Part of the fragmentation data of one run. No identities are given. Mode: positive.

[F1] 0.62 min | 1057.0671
#mz|abundance
944.0032|100
880.6050|32
945.0019|31
137.0702|28
586.9412|26
609.3468|26
136.0677|24
914.1900|23
899.8994|20
922.0217|18
331.1915|17
943.7386|16
685.4243|15
842.6318|15
631.8969|13
945.9781|13
845.5520|12
493.3609|12
587.7082|9
999.8354|8
132.9032|7
708.4114|7

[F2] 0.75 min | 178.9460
#mz|abundance
101.0025|100
93.9065|32
176.8947|28
116.0062|24
107.0494|23
117.0224|21
112.9566|13

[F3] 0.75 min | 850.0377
#mz|abundance
808.0012|100
175.9825|33
777.9686|32
808.9999|32
246.9137|31
536.2524|28
359.9418|26
631.6453|26
173.9894|23
466.9327|23
808.0885|23
807.9393|23
543.9354|21
703.3597|21
675.9716|18
676.0182|17
813.1547|17
529.7870|17
576.7043|15
845.7237|15
725.4044|14
809.3337|14

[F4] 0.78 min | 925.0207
#mz|abundance
922.0118|100
923.0160|38
789.9848|12
677.9739|7
453.9553|5
250.9028|5
565.9661|5
433.9433|4
678.9724|4
790.9858|4
563.9686|4
925.0115|3

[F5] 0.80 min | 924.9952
#mz|abundance
922.0089|100
923.0137|41
677.9672|13
789.9854|13
321.9310|5
565.9589|5
566.9549|4
545.9724|4
678.9703|4
917.2174|3
453.9522|3
790.9795|3

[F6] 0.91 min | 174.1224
#mz|abundance
138.9552|100
156.9711|67
116.9751|52
120.9520|48
145.0761|47
130.0615|34

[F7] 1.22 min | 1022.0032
#mz|abundance
943.9855|100
691.1995|33
944.6497|22
945.0143|16
1021.9967|16
462.8397|15
695.4445|15
921.9695|14
307.6711|14
925.5811|14
661.1364|12
944.9250|11
944.7292|9
101.0027|8
575.6879|8
509.9707|8
1018.9893|8
944.3622|6
945.5002|6

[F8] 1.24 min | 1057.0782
#mz|abundance
943.9905|100
136.0712|71
945.0107|43
943.9035|31
786.6826|29
944.9398|28
616.7733|25
482.8557|23
952.6068|22
977.9476|21
594.2595|21
138.0670|19
864.9229|19
368.8394|18
944.2154|18
945.9821|17
826.5719|16
975.9382|14
810.2474|13
940.0489|12
964.5184|12
917.0024|11

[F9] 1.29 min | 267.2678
#mz|abundance
152.0572|100
135.0240|62
153.0373|38
127.0578|23
134.9483|22
110.0392|21
223.8384|18
119.0811|15
153.0526|13
168.9283|13
134.9020|11

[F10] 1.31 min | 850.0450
#mz|abundance
808.0080|100
675.9652|37
357.9419|35
174.0340|34
583.9875|32
635.9645|32
836.4301|31
808.9974|30
319.8079|27
512.8727|27
468.8398|26
676.0233|26
799.7137|26
696.9764|25
574.4695|24
800.1528|24
563.1104|23
596.7643|23
177.9763|22
695.9521|21
158.9673|19
540.4316|17

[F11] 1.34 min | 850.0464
#mz|abundance
808.0015|100
809.0278|35
597.7128|23
363.9543|22
542.1681|22
808.5353|22
581.9643|20
588.6431|20
635.9493|20
715.9893|20
563.9891|19
411.8784|18
563.9371|18
505.7532|18
756.7363|18
808.1110|18
430.9336|15
612.4740|15
503.8884|13
365.3644|12
367.2157|9
622.8867|5

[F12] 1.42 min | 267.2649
#mz|abundance
135.0286|100
152.0556|65
110.0352|49
153.0442|32
123.1619|20
206.9116|20
238.1573|17
76.0180|17
100.9305|16
117.0540|14
223.0648|14
176.9820|13
196.9258|11
118.9313|10
150.0054|8
153.0631|5
182.7879|3

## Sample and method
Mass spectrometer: maXis
Extract: methanol
Run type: standard
Dose: 10 µM
Title: NIH Pharmacologically Active Library
Accession: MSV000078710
